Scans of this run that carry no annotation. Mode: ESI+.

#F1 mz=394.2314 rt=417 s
308.2991/132
318.2539/999
319.1030/36
323.3051/39
331.2990/33
348.3185/73
349.3181/79
376.3424/181

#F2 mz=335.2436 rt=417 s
123.0553/104
181.1788/118
251.2765/184
277.3260/286
289.2614/91
293.2469/157
299.2827/153
303.2378/103
307.3833/79
317.3350/999

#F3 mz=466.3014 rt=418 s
372.3685/260
388.4142/673
390.3571/311
407.4618/342
408.4073/999
409.3714/385
419.4265/456
420.4311/294
448.4647/323
449.4458/627

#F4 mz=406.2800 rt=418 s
140.1434/86
220.1084/57
304.1655/556
322.1758/378
360.1237/82
360.2280/259
361.1271/387
361.2313/456
378.3338/999
388.2576/70

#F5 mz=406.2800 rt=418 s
304.2654/739
322.3174/38
343.2846/109
360.3038/666
361.3312/725
370.4212/82
378.4440/999
387.4086/60
388.3665/439
389.2943/159

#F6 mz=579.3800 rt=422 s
215.0417/195
273.1880/192
408.3942/218
445.4937/128
467.4695/125
485.3037/212
503.4254/999
521.5081/641
547.5214/360
561.5585/245

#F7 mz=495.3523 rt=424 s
372.3459/293
390.3669/98
408.3737/999
432.4098/100
435.4841/113
437.4423/171
439.3568/166
450.4233/118
463.4096/171
477.4837/551

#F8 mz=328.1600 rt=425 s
138.0392/68
222.2796/113
245.2645/387
255.2029/107
268.2929/65
282.3387/71
283.3242/999
293.3234/134
310.3277/808
311.3748/729

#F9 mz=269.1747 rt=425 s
123.1080/108
155.2042/64
194.1894/66
195.2004/112
209.2425/70
213.2127/67
223.2145/139
241.2755/64
251.2737/999
252.1377/102

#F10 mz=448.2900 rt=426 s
123.1616/32
283.2669/999
385.4007/159
403.3707/650
430.4523/151
431.4238/80
432.3890/50

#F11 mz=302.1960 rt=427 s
180.1528/76
208.1696/43
216.2280/35
221.2467/57
258.2662/48
270.2573/115
284.2796/473
285.2897/999
287.3456/54
288.0147/54

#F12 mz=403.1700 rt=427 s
283.2288/107
329.3398/141
340.3855/98
345.4050/95
357.4215/285
358.4304/173
371.3609/123
384.4736/201
385.4065/999
386.3441/492

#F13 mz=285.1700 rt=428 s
119.1522/53
149.0930/60
167.2023/90
209.2684/170
225.2737/71
229.2540/181
239.2832/171
243.2508/110
267.2682/999
268.2534/190

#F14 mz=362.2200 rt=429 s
247.1664/790
248.1700/152
278.0641/447
279.0477/392
279.1704/260
288.1707/288
291.1927/193
292.2020/999
320.1972/220
344.2336/663

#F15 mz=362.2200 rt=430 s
99.0822/198
123.1303/192
247.2549/592
279.2117/331
291.3542/313
292.2777/359
304.3662/385
343.4194/216
344.3878/974
345.3054/999

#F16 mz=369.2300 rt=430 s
183.2180/145
233.2040/192
249.2334/375
263.2681/136
295.3595/184
309.3268/715
337.3457/190
350.3817/140
351.4185/999
352.3788/132

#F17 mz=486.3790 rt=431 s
210.9250/836
387.3676/999
411.4368/187
423.4732/213
425.4943/215
426.4485/185
428.4544/536
467.5544/218
468.4818/824
469.4571/291

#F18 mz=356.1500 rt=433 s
272.2739/103
273.1582/111
282.2606/186
293.2915/494
311.3110/611
321.2444/154
324.3025/117
337.3438/240
338.3676/999
339.2474/317

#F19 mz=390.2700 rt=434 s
105.1264/72
307.3527/72
316.3640/56
327.3188/87
333.3376/74
334.3174/56
360.3726/74
371.4541/53
372.3793/999
373.2468/86

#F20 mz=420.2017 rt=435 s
292.3464/540
304.3656/59
343.2739/54
369.4554/86
384.7898/57
388.4276/455
389.4659/209
401.4472/140
403.4227/999
404.3889/58

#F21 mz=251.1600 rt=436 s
113.1361/71
123.1566/558
175.1827/95
191.1775/182
193.2352/94
205.2631/105
209.2568/109
217.2688/43
233.2725/999
234.2827/95

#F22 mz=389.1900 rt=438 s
105.1232/999
107.1191/165
127.0943/123
264.2693/107
265.3114/192
282.2525/268
283.2680/412
326.3091/84
333.3074/638
371.3980/325

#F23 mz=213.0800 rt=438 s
125.1666/84
139.1492/40
153.1812/159
157.1063/45
167.0725/614
167.8812/31
185.0271/999
195.1496/771
196.1015/43

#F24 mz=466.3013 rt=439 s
353.4306/100
403.4508/74
406.4778/71
408.4565/999
420.4726/163
421.4272/382
434.4775/97
447.5362/140
448.4930/432
449.3991/134

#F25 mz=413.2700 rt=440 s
313.0144/656
326.2985/268
339.3554/190
353.3854/382
367.3896/200
368.4242/540
381.4302/191
394.4294/349
395.4116/999
396.3344/434

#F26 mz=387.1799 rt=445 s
97.0699/44
105.0948/999
119.0489/75
127.0870/185
145.0482/57
233.1224/58
263.1807/213
265.1704/126
281.1768/477
369.3628/60

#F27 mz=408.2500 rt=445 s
308.3251/999
308.9897/101
334.3932/51
362.3787/137
363.3810/130
390.4049/386
391.4219/265

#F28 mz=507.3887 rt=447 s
376.4288/258
408.4110/37
444.4076/999
445.0719/41
462.4292/354
489.4360/43
498.6513/31

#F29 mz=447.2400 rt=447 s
140.1433/999
290.0942/141
308.2433/63
345.2350/227
360.1261/51
363.2469/112
374.2422/91
387.2037/50
400.2220/74
402.2368/100

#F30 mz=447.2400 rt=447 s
344.4205/617
345.4089/461
387.3908/272
388.3898/210
402.4308/346
415.4484/345
428.5255/310
429.4532/999
430.4845/244
431.3127/790

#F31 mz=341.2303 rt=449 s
109.1404/60
141.1744/56
239.2205/255
240.2478/154
257.2623/153
277.3283/362
278.2710/54
295.3606/544
305.3771/999
306.2739/76

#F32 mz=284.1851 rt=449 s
98.0965/465
119.0491/215
120.0525/260
123.0805/222
140.1069/241
197.1535/389
209.1536/999
210.1124/439
266.1747/257
267.2072/213

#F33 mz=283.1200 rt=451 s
119.1009/238
129.0809/57
138.1674/101
147.1312/45
181.1914/56
183.1806/129
237.2242/44
247.2796/66
264.3239/55
265.2564/999

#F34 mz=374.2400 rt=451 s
290.1865/16
291.1707/21
292.2024/143
300.1710/14
318.1817/211
329.1638/12
332.2337/21
356.2337/27
374.2437/999

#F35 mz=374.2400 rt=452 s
290.3128/114
291.2999/161
292.3274/377
311.3154/144
318.3139/999
328.3554/241
329.3211/447
332.3493/131
356.3827/413
357.3580/124

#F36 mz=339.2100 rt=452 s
119.0491/35
163.0727/151
223.1303/32
245.1508/45
263.1616/999
293.1720/84
303.1947/37
309.2033/55
321.2053/37
339.2133/439

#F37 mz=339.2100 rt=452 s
263.2186/788
279.2751/115
281.2811/86
283.2264/97
293.2795/174
303.2811/111
307.2573/106
309.3159/105
321.3126/999
322.2760/77

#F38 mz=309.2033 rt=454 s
123.1301/92
138.9462/52
235.2205/67
237.2451/55
249.2964/99
253.3032/89
263.3210/91
277.1427/281
291.3145/999
292.2898/113

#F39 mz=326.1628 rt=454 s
109.1104/157
154.1543/295
180.1114/158
226.2864/241
252.2861/219
253.2743/242
266.2845/176
291.3536/309
294.2430/313
309.3630/999

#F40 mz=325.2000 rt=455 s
137.1288/181
179.2082/180
243.2477/222
269.2849/124
279.3244/166
282.3117/129
283.2617/429
293.3310/144
307.3634/999
309.3679/133

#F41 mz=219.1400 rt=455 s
107.1198/153
113.1109/94
149.1234/193
159.1007/101
161.2003/177
163.1097/141
175.2072/178
177.1571/241
191.1912/172
201.1823/999

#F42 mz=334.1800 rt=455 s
166.0609/30
222.1237/44
250.1187/999
306.1808/40
334.1799/238

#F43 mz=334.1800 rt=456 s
250.2736/999
251.2664/127
306.3340/151
316.3426/233
317.2934/49

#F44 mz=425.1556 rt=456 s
277.3323/350
278.3353/578
309.2678/289
323.3062/293
351.3473/234
365.3891/408
379.3940/362
380.3401/275
406.4424/342
407.4506/999

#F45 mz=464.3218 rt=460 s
334.6808/245
352.3778/452
388.3560/819
390.3615/339
401.3254/420
406.4561/534
419.3642/417
446.4362/914
447.3317/999
455.6904/389

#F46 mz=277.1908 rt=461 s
137.0961/11
149.0234/57
149.0598/57
203.1180/12
231.1381/9
233.1508/9
245.1511/214
259.1325/17
259.2055/10
277.1938/999

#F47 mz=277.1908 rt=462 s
123.1551/74
149.0884/306
155.1902/73
203.2589/177
205.1414/154
217.2303/159
231.2852/158
241.2701/83
245.2869/999
259.2816/945

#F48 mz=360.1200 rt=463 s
140.1434/15
276.0669/15
277.0505/20
286.0517/6
360.1242/999

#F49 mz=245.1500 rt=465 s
119.0956/205
173.2107/140
175.1750/159
187.1357/370
189.1591/238
201.1932/350
203.1794/999
217.2049/841
227.2255/599
228.1656/288

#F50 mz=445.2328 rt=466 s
327.3937/71
371.4174/113
381.2846/55
400.2888/71
405.2716/51
410.8600/82
412.3504/60
426.4312/57
427.3751/242
429.0730/999

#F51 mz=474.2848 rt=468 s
335.3646/65
341.3430/94
362.3984/110
374.3683/80
387.3086/999
399.4609/90
413.3948/163
414.4637/172
456.4402/167
457.4637/106

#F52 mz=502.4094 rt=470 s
116.0791/151
348.4227/210
363.4095/999
389.4250/994
400.3925/106
439.3987/149
442.3417/128
470.4442/140
484.4794/309
485.4352/197

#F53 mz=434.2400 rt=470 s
371.3177/79
376.4167/34
387.4080/45
388.3429/378
389.3142/999
416.3855/145

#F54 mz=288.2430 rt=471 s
215.2240/142
229.2288/80
230.2712/99
232.2502/115
243.2501/135
246.1977/116
253.3165/112
256.2552/77
270.2615/418
271.3211/999

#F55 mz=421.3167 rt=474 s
376.4706/800
377.4144/999
378.0970/114

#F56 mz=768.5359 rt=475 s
687.5281/279
692.7433/275
697.6909/268
705.6152/422
710.7509/289
715.5851/317
733.6735/398
735.8202/293
750.5146/533
751.6622/999

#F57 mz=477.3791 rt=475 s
363.6553/37
365.4402/282
376.4618/999
378.4489/178
432.3271/96
445.4927/31
460.5176/36

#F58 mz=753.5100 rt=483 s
376.3728/569
377.3751/999
378.3541/581

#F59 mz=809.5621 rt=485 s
362.3053/293
385.6627/107
415.3483/78
416.3212/574
434.2954/999
434.9357/174
541.2340/78
670.6825/81
753.6261/95
792.5392/151

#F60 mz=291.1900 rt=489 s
169.1353/88
189.2178/40
191.1882/54
209.2616/566
218.1844/113
219.2672/85
235.2954/73
250.2216/56
273.3004/999
274.3074/384

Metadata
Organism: Homo sapiens
Mass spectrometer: LTQ Orbitrap Velos
Run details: treatment: icMERS-CoV infection; material: primary human airway epithelial cells; method: lipidomics LC-MS/MS positive mode, HSS T3 column, LTQ Orbitrap Velos; time: 12 h
Study: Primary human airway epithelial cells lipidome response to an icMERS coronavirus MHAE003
